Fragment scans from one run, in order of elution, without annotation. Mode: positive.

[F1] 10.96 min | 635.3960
137.0935=382
229.1662=338
239.0970=485
253.2054=999
283.1386=588
353.1920=397
383.1928=823
384.0582=382
453.5239=323
489.4128=338
512.9219=367
516.2127=558
556.3834=397
556.4353=426
583.8453=441
591.3871=514
595.2360=514
595.3513=353

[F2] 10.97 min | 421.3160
72.0374=123
89.0589=78
133.0916=231
171.0058=85
221.0563=84
229.0095=138
242.2825=126
258.9338=159
273.2061=189
299.1716=96
322.3070=150
324.2930=999
359.2093=72
381.2050=78
381.2329=75
381.2753=138
403.1048=129
403.3143=126

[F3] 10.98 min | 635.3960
244.9787=421
349.3260=386
368.2005=543
373.0290=543
374.0061=351
385.1851=999
390.8316=351
411.1410=386
417.7233=438
423.2515=386
441.1417=421
466.2375=368
482.2588=421
485.1435=438
508.1725=421
524.7347=403
619.4231=421
627.4703=456

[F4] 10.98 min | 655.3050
133.0858=81
254.2524=67
320.2625=69
369.1821=122
376.8102=79
490.2591=72
543.1714=88
543.1892=159
543.2075=189
558.1521=76
591.3995=76
598.2659=72
599.2553=764
599.2826=127
600.2484=226
602.1912=110
647.8387=83
655.3125=999

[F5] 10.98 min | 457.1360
84.9613=235
154.0807=235
231.0675=999
252.8393=223
273.2857=517
275.1084=364
277.1636=329
313.2086=259
330.1575=353
331.2141=235
367.1573=247
411.2820=259
416.2069=247
439.1379=317
439.3495=247
440.3706=247
440.4378=658
452.7217=294

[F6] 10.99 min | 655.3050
231.0850=64
266.1545=51
409.2774=116
453.1842=61
507.8304=51
543.1924=80
544.1884=121
582.8429=188
592.3511=57
599.2582=999
600.2528=174
600.2867=70
609.2924=197
613.9186=66
620.3697=51
621.5684=53
637.4509=61
655.3043=210

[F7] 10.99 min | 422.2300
71.0899=49
72.0417=52
97.1014=32
100.0434=140
141.0152=32
142.9428=31
215.0672=34
218.9150=34
240.2688=52
242.2753=34
242.2898=174
243.2841=47
297.3000=35
299.1422=45
324.2905=999
325.2878=123
325.3016=96
406.2145=34

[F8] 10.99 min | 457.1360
109.1115=415
142.9455=369
150.1074=754
163.1461=354
165.0432=446
202.0455=354
233.2188=400
235.0648=354
270.2470=584
295.1683=754
357.8217=354
375.2426=369
375.3875=354
417.2227=584
417.2618=999
419.2686=384
439.2790=384
447.3016=523

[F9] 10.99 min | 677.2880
89.0605=62
103.0756=69
137.1310=69
194.1545=56
244.1678=81
262.1581=100
315.1628=75
399.2255=147
431.7905=62
486.9202=75
513.0695=125
517.3293=62
551.3126=87
619.4277=90
632.3029=100
649.9223=65
665.3625=203
677.2884=999

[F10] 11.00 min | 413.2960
95.0892=360
119.0841=298
123.1216=613
137.1325=320
159.1194=546
161.1419=559
187.1193=480
191.1844=267
206.2164=293
213.0815=320
263.9717=360
273.0369=466
327.2183=280
357.1718=400
372.2979=280
373.2137=999
373.2763=386
395.2051=306

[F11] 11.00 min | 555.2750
82.9422=389
118.0582=423
157.1051=592
181.1252=999
185.1472=457
275.1040=897
327.2080=372
359.2091=559
385.1705=753
385.1845=653
387.1667=372
431.0562=508
440.3405=372
468.7542=728
488.1827=389
532.6376=423
537.2865=440
544.8974=372

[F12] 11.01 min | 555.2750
104.0471=333
106.0715=363
161.1362=378
243.1275=378
253.1386=378
297.1409=288
309.2709=469
312.0766=303
369.1357=318
385.1744=288
386.1739=560
429.2911=288
438.2630=303
466.2611=288
495.1968=348
515.2775=999
520.6100=651
538.4077=333

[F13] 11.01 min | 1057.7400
407.0133=78
462.2627=85
700.8664=47
707.3332=44
719.2307=107
763.3444=44
803.3529=44
860.3815=40
873.7564=40
965.8231=65
970.8036=87
989.4586=42
989.5267=165
1016.5891=44
1025.6558=44
1036.9156=44
1049.4930=51
1057.7415=999

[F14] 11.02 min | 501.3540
132.0763=160
148.0365=89
200.8925=125
264.1656=86
266.1585=102
272.1653=105
359.0933=83
360.8718=153
377.1839=227
379.1640=999
380.1540=77
383.2021=99
385.1794=124
385.1961=125
417.2488=115
419.2539=89
466.3054=93
501.3598=454

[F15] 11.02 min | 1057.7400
130.0430=30
319.2726=47
352.9962=23
555.0785=25
557.8381=26
611.2557=30
638.2978=27
641.4584=25
833.4384=31
852.8983=27
954.8206=54
966.0442=26
978.4023=34
986.5013=26
1009.5883=25
1017.9897=23
1057.7296=999

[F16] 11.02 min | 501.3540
157.0952=123
261.1335=80
271.2511=98
289.1882=151
291.2058=75
295.1779=106
319.1347=70
340.0291=63
379.1602=999
380.1535=111
385.1750=93
394.1738=156
397.1766=105
438.3614=80
456.2740=73
460.2743=90
485.3375=68
501.3604=310

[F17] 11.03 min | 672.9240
117.0904=205
159.1014=197
186.1990=223
202.0565=359
336.2299=291
359.2136=197
359.3374=223
465.1238=394
499.3143=205
515.2343=205
516.0782=214
527.3668=282
530.4587=197
588.5494=282
605.4196=205
615.4176=317
627.2595=223
672.9263=999

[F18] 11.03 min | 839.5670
359.1385=31
391.2629=27
429.1849=76
434.2679=27
541.1793=27
609.2765=27
636.3268=34
650.0552=36
708.3930=30
748.8824=48
753.9542=45
758.1738=45
777.9694=37
799.9688=49
800.2288=60
818.4325=36
821.1155=36
839.5742=999

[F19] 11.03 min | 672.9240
133.0853=65
178.1130=62
243.2410=86
323.2494=77
325.1140=86
373.2104=80
381.1709=68
433.2381=59
456.0656=62
463.1238=65
505.2388=136
591.1921=62
601.2697=71
602.6660=83
615.2858=65
629.8424=68
632.2764=80
672.9304=999

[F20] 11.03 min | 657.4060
89.0589=762
133.0873=978
135.1044=319
199.2058=268
227.2307=227
242.2204=309
283.1945=278
350.1779=299
382.0861=319
421.2125=268
459.2765=999
470.2545=237
553.3417=257
558.3033=299
571.1047=268
587.2860=577
611.3420=309
641.4827=237

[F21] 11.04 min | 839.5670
227.1246=27
255.1707=36
385.1814=28
387.1807=27
470.1332=29
505.2318=29
525.2143=42
540.1659=29
541.0467=42
598.4752=29
644.0518=27
714.3386=29
754.6021=57
758.8503=39
781.0713=31
797.7534=38
831.6761=38
839.5753=999

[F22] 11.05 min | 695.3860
265.1092=421
275.0671=577
354.2457=390
393.2381=312
414.1465=811
417.2080=281
462.4056=312
465.1378=999
485.4277=421
499.3098=374
592.0776=484
614.9782=328
632.4512=281
640.3799=312
649.2302=437
649.2943=546
677.2639=343
693.7686=359

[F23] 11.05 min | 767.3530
121.0647=71
207.1355=71
224.8640=67
301.1978=84
327.2418=77
431.2721=67
455.1336=155
460.3122=111
498.1994=67
516.1144=249
525.2353=94
526.2347=94
557.1290=77
633.3950=108
662.3694=67
723.3476=71
726.4856=98
767.3577=999

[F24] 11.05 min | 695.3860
291.1283=479
302.0172=399
302.8344=859
412.2367=540
483.3633=399
497.2950=519
510.2765=959
515.5478=999
524.1703=399
541.7585=379
579.7138=479
608.0121=479
610.8549=379
614.9996=519
617.7294=540
628.2946=479
651.3819=579
682.2302=639

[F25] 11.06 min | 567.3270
71.0025=361
87.0494=308
131.0827=351
145.1086=276
157.0793=266
238.1611=266
256.9428=308
318.2805=276
328.2567=245
385.1946=404
419.3852=521
441.3122=287
480.3101=266
489.2594=245
495.2998=415
526.3276=999
527.1677=255
558.8907=447

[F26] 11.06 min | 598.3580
99.0800=164
161.0658=285
193.1096=150
209.0909=171
327.2271=164
339.1853=157
343.2189=193
359.2343=264
363.1083=150
386.2049=200
401.1699=186
417.1721=999
497.7726=164
531.3895=321
562.3047=221
562.8535=150
585.5460=478
598.3511=300

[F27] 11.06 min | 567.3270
133.0928=999
204.0506=638
233.1085=227
241.1072=310
289.2605=218
301.0805=210
307.0594=210
357.1617=201
402.2914=201
403.9226=210
439.1949=193
443.8184=210
461.3610=252
487.3409=403
508.2855=353
509.4042=210
527.1159=478
549.4770=185

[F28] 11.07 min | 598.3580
115.0772=461
117.0892=415
165.0909=323
167.1199=476
173.1486=338
183.2123=369
326.2297=323
327.2697=430
371.1747=338
371.1901=369
413.1585=353
456.1764=476
476.6782=476
552.3239=799
553.0261=338
561.3965=399
583.3184=538
598.3569=999

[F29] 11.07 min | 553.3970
56.0586=533
117.0928=999
192.1148=755
239.1510=466
262.9933=555
263.1999=466
301.1452=555
317.7770=511
325.2566=444
339.1525=466
369.2021=444
381.1848=488
410.2180=466
417.1606=622
477.2529=533
485.2148=755
518.8397=466
535.2162=422

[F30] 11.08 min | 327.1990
62.9846=318
121.0735=420
134.0926=376
160.0648=304
170.1236=333
173.1004=463
181.1695=362
201.1679=564
202.1682=405
225.0760=999
226.8620=362
281.2237=449
284.1541=376
285.2532=709
292.2137=955
310.1772=926
312.1205=477
327.1944=362

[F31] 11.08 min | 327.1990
105.0710=817
123.1184=862
137.0966=545
146.0889=500
151.1476=590
159.1149=545
160.0795=681
197.0550=930
198.0480=999
208.1194=704
211.0505=613
217.1612=545
245.8887=477
268.2132=500
284.2470=749
310.0925=930
310.1627=477
310.1747=760

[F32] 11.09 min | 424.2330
145.1019=289
206.9604=311
216.1256=655
243.0851=999
248.8285=344
280.9128=466
281.1351=433
288.2650=289
320.2321=278
323.2780=278
324.2943=278
325.1444=322
343.1469=300
381.1834=289
383.2130=455
383.2464=455
385.1764=997
385.1957=300

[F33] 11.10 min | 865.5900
158.9717=23
262.9056=18
311.1942=20
458.0242=21
496.7779=18
541.0651=17
542.9998=19
614.7004=21
648.8399=28
728.9093=27
806.4526=19
820.9388=17
856.5862=19
865.5875=999

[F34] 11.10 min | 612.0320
130.0362=599
243.1360=885
289.1427=942
292.8797=713
293.1570=742
307.1155=913
333.2831=571
335.0342=885
346.7917=970
355.0648=628
371.2247=542
414.3085=999
482.2980=628
511.3945=542
526.0287=742
530.2544=770
552.3758=599
596.0933=656

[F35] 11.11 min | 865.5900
392.1474=30
471.2178=36
504.3055=23
508.5997=33
570.2099=64
653.9378=25
684.8484=21
709.2247=56
740.4478=36
780.6884=22
783.3629=64
793.1813=27
830.1355=29
849.5462=23
865.5853=999

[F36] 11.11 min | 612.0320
89.0619=428
99.0809=500
208.0919=393
239.1627=625
270.0538=464
297.0864=517
338.8943=535
359.2440=393
379.2542=375
443.1381=589
473.2888=428
487.2520=375
492.1615=375
498.9852=428
524.2901=535
569.3041=571
590.8796=393
597.3755=999

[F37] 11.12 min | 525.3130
89.0607=607
135.1176=316
244.9352=304
295.1182=379
327.2157=752
400.3015=430
402.1229=898
403.1899=480
405.2163=341
410.8369=316
415.5073=341
444.2469=341
460.2982=316
493.2397=506
494.8212=304
496.8328=531
504.3135=506
506.4755=999

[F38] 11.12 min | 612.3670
133.0918=305
141.0982=597
150.0992=999
172.0858=378
223.0766=475
366.1755=463
385.1885=804
395.1669=317
401.1283=426
443.1068=451
456.7607=439
461.1710=280
482.1949=292
490.1820=463
532.2933=256
544.4363=305
583.8737=268
596.6242=475

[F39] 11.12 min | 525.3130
87.0535=268
89.0638=999
133.0902=853
162.1371=378
177.1099=326
177.1172=648
288.2090=512
289.1775=292
313.1482=305
327.2072=292
338.8072=256
342.1994=378
345.0414=292
357.1536=256
367.2168=585
496.2716=353
496.3400=329
509.3664=365

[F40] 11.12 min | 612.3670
71.0833=82
261.1523=124
281.2108=107
296.0992=114
299.2653=100
311.0138=103
319.1737=92
343.2139=82
345.2810=78
374.9957=228
380.3326=78
414.2651=110
465.1623=110
481.2652=146
515.2977=167
542.1658=114
594.3674=85
612.3724=999

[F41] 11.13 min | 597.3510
115.0834=329
119.0887=195
200.1246=267
251.1536=206
278.8859=195
281.1998=206
343.1994=288
367.1910=267
385.1902=195
429.2465=206
466.8146=226
472.1280=206
510.2574=226
517.0800=298
547.7500=298
549.3664=216
556.9429=380
597.3544=999

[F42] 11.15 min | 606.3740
149.0740=354
172.9599=367
197.0771=228
207.1345=228
265.1723=619
306.1796=228
323.1158=266
361.1020=228
364.3050=392
386.1935=493
397.2219=316
468.8306=316
476.3083=240
545.3721=278
566.3350=253
569.3091=253
570.2624=999
584.2679=278

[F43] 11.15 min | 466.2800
107.0901=39
117.0528=47
127.0860=55
167.1534=39
177.1649=31
285.9637=38
322.1677=33
357.1516=31
366.3763=33
385.1757=999
385.1940=703
386.1882=61
408.3149=44
422.1584=31
422.2332=60
427.1410=39
428.2560=57
449.2328=31

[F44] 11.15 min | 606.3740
197.0344=491
200.8519=260
258.9322=260
269.1579=476
286.1603=318
309.2229=592
342.0879=260
413.1932=303
441.1836=433
457.1126=289
479.2820=274
491.7378=274
510.3108=260
561.3354=361
565.2773=664
583.8720=289
594.9832=303
606.3675=999

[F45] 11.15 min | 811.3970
485.1602=54
494.9722=47
496.3286=109
501.0943=52
587.3138=59
623.7180=52
629.9032=116
634.2431=62
643.5292=54
702.5772=62
708.5436=85
723.1660=54
730.7971=54
738.4545=52
753.4993=85
794.4580=124
800.7316=101
811.4057=999

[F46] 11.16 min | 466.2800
105.0327=31
131.0784=67
229.0512=31
341.2328=80
343.2048=33
384.9871=58
385.1791=999
385.1954=340
386.1823=40
421.3186=47
426.2159=37

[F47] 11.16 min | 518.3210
84.9119=316
163.0753=316
175.1476=696
233.1767=278
236.1656=304
260.2494=278
335.2869=999
366.3459=367
367.0939=316
367.2625=278
396.1413=911
397.1320=294
397.1415=662
399.3014=519
406.8233=430
414.3381=367
436.4001=392
503.3124=329

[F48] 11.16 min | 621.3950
97.1063=697
241.1204=627
309.1668=488
323.1566=720
333.1918=488
339.2292=534
345.1911=511
349.1257=488
354.9415=534
384.2140=534
435.2633=604
460.2853=534
463.3230=929
497.1895=999
540.0552=627
547.8513=860
575.7968=534
608.3742=743

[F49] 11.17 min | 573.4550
134.0931=121
157.1039=113
167.0984=149
239.1458=95
250.1773=153
250.1947=108
277.2575=95
292.1876=135
292.2048=999
292.2247=293
299.8564=135
318.1266=252
333.1937=99
343.0079=95
415.3568=162
438.2830=203
447.3071=104
502.4668=126

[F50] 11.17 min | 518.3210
117.9594=221
125.0630=221
131.0722=192
135.0762=183
161.0993=211
195.0705=211
227.1332=240
232.0802=480
301.1459=192
303.2354=211
348.3487=202
361.1007=183
368.2559=202
395.1290=999
397.1350=538
425.1309=403
451.2807=231
505.9999=231

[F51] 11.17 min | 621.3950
129.0260=73
270.2109=79
346.0920=73
385.1791=101
386.1776=89
400.2266=134
450.2449=82
457.1257=82
462.0494=73
473.3678=174
527.4638=85
561.2747=73
576.3602=144
579.3663=150
585.8525=128
599.8406=125
619.8692=113
621.3962=999

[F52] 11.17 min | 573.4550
117.0501=378
117.0594=594
132.9949=554
159.1259=405
215.1395=338
249.1915=311
266.1735=365
292.1987=801
292.2111=656
385.1736=999
390.2351=729
394.6960=338
404.0750=446
447.3487=473
450.1710=365
464.3541=540
475.0753=716
492.1834=527

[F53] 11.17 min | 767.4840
107.9633=241
221.1334=253
405.3016=277
434.0648=277
453.0957=253
471.3350=313
473.2540=349
534.8160=445
582.1177=253
668.3768=253
676.9025=530
682.3745=999
688.5269=361
690.1335=265
724.5007=445
726.1287=433
749.3439=421
755.4230=313

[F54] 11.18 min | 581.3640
211.0353=845
259.9384=743
281.0941=768
301.0791=871
325.0853=947
363.1902=538
419.2779=512
424.2716=922
431.2643=589
449.3030=487
463.2899=640
489.2846=512
500.1465=717
509.4705=512
540.2761=512
554.3221=487
565.3568=512
567.0256=999

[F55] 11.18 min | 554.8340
198.0351=713
221.1318=799
234.1473=571
273.1012=942
291.1481=942
295.1634=628
348.9185=571
361.1598=713
369.1876=685
385.1752=571
386.1827=542
386.1948=656
455.3560=827
464.2421=685
479.2403=599
518.8549=999
525.8307=628
525.8459=599

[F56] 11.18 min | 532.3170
94.0645=273
99.0755=311
219.0989=402
281.1007=415
286.2249=467
290.1813=298
349.1888=869
383.0994=324
385.2872=999
385.3136=298
402.3905=273
456.2670=454
458.2953=324
490.3784=286
496.3288=999
496.8165=304
496.8298=616
504.7701=324

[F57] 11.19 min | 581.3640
124.0959=681
145.0771=409
172.9954=409
191.1398=522
203.1630=500
259.1693=409
266.9675=409
309.2170=999
397.1895=500
429.3390=409
451.2496=545
484.1986=500
500.4931=772
547.4116=477
548.3526=681

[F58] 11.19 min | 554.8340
89.0657=334
115.0826=160
133.0890=545
254.1977=174
283.2640=174
289.0959=508
371.2027=232
383.1671=174
385.1664=419
385.1782=999
385.1959=384
407.2849=182
411.2779=225
413.2807=298
425.1127=320
465.2477=174
515.3249=436
537.2804=399

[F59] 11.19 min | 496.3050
496.3287=999
496.3663=11

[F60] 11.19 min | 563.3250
175.0963=446
189.1697=638
195.1019=489
223.0574=425
287.1645=574
313.2705=574
317.1511=489
437.2040=638
440.1517=468
456.1157=553
498.5127=659
499.4247=999
504.3062=446
505.3200=532
518.0155=468
523.3623=510
545.4062=850
554.4182=489

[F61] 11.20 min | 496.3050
496.3295=999
496.4882=5

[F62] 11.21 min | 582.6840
131.1105=61
174.9348=59
289.1796=53
295.1996=42
301.0839=55
315.9962=47
323.2104=45
345.9373=67
346.2789=65
374.2958=85
385.1749=49
389.2664=45
402.2545=182
477.3105=71
554.3301=47
564.3881=47
572.7659=49
582.6923=999

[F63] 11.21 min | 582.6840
133.0849=125
217.8220=125
232.8620=177
259.1654=125
357.2592=135
372.8309=125
375.3058=166
385.1642=146
395.3708=156
399.2273=114
429.2911=109
442.6878=125
457.3624=187
478.4358=120
536.8584=120
542.2230=166
543.2797=177
582.6843=999

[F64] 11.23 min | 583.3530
133.0838=106
165.0465=73
189.0086=91
208.1359=77
253.1680=73
276.2142=149
281.1336=73
312.2790=73
395.0693=95
456.2748=77
495.2532=106
513.2933=77
519.2719=77
540.3047=87
544.2878=87
561.3743=91
566.3115=77
583.3573=999

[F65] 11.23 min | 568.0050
110.1068=370
112.1134=161
117.0913=235
184.0976=134
233.0782=182
291.2604=585
345.2211=134
368.9557=161
385.1875=296
437.2975=155
439.2552=141
485.8587=289
486.7938=134
501.2501=134
501.2684=134
507.3693=141
526.4893=303
568.0129=999

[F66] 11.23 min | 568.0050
107.9651=242
108.0888=231
114.0889=231
133.0845=198
137.0858=362
145.0229=198
226.2147=220
241.0983=220
269.2492=362
339.2169=318
367.1678=209
385.1833=285
429.2599=198
468.7251=253
496.3113=198
546.0532=253
548.6379=340
548.6991=999

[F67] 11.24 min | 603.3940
198.9326=301
250.1709=812
250.1786=337
271.0471=999
301.1633=410
364.3231=328
376.3128=328
385.1727=342
439.2464=315
459.2636=588
505.3566=547
507.3585=370
545.2836=492
546.3048=588
549.3449=931
553.8458=301
562.9119=410
589.0688=424

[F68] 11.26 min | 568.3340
87.0425=287
133.0807=315
160.0705=274
216.9265=287
231.1797=301
260.2502=328
279.0945=274
340.0128=274
347.1986=342
389.4171=424
398.3568=287
425.8432=534
425.8975=438
448.3060=287
498.5619=684
510.8429=999
562.9561=328
568.3276=956

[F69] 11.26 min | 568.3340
80.9471=151
95.0493=144
108.0859=204
109.1043=136
222.8918=204
229.0819=189
281.2549=167
337.1584=182
359.2155=999
360.3176=151
362.0704=174
396.2335=159
457.7953=189
487.0563=182
497.3882=151
501.7849=257
527.2230=159
544.7667=280

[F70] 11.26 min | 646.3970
117.0851=78
117.9639=51
123.1226=96
210.1173=47
239.1717=138
336.2202=49
354.1574=44
369.8923=64
401.1460=60
447.3322=96
450.2462=47
457.3009=47
515.2557=47
520.2291=78
564.2393=51
587.8508=56
607.3657=73
646.4065=999

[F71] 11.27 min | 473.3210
108.0857=824
125.1039=631
171.0083=351
175.8734=351
257.7824=491
288.9363=351
312.2329=351
336.1813=999
345.1780=719
375.2564=579
390.8327=579
405.0640=508
412.3281=579
415.2753=368
427.3243=421
427.3810=526
428.3255=473
455.3279=456

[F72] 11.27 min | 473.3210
59.0530=790
123.0122=447
152.1166=999
157.1278=507
183.0760=328
225.0443=447
354.2428=358
358.3029=343
361.0854=358
368.9513=671
392.3714=746
400.2169=313
411.3328=358
416.1861=358
428.3440=358
432.2054=403
433.3177=313
447.2462=373

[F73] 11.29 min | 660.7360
115.0809=173
117.0895=187
204.1666=166
291.1924=222
322.0735=166
335.2061=152
335.2390=367
355.3303=166
367.0948=235
447.2649=166
529.2085=173
547.8643=166
563.6068=166
579.9282=201
589.2726=208
618.3925=159
624.3797=249
660.7346=999

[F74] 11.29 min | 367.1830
91.0594=759
116.0543=685
145.1081=796
149.0952=444
154.9973=925
168.1090=537
173.0202=481
180.0810=962
224.1125=574
226.8872=444
251.0994=999
285.1064=592
321.1546=944
326.9534=814
327.2719=518
339.1809=444
349.3300=463
350.2051=833

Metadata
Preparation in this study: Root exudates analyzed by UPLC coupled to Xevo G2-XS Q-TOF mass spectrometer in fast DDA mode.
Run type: pooled QC
Title: CoverCrop RootExudates LCMS/MS DDA
Keywords: cover crops
MassIVE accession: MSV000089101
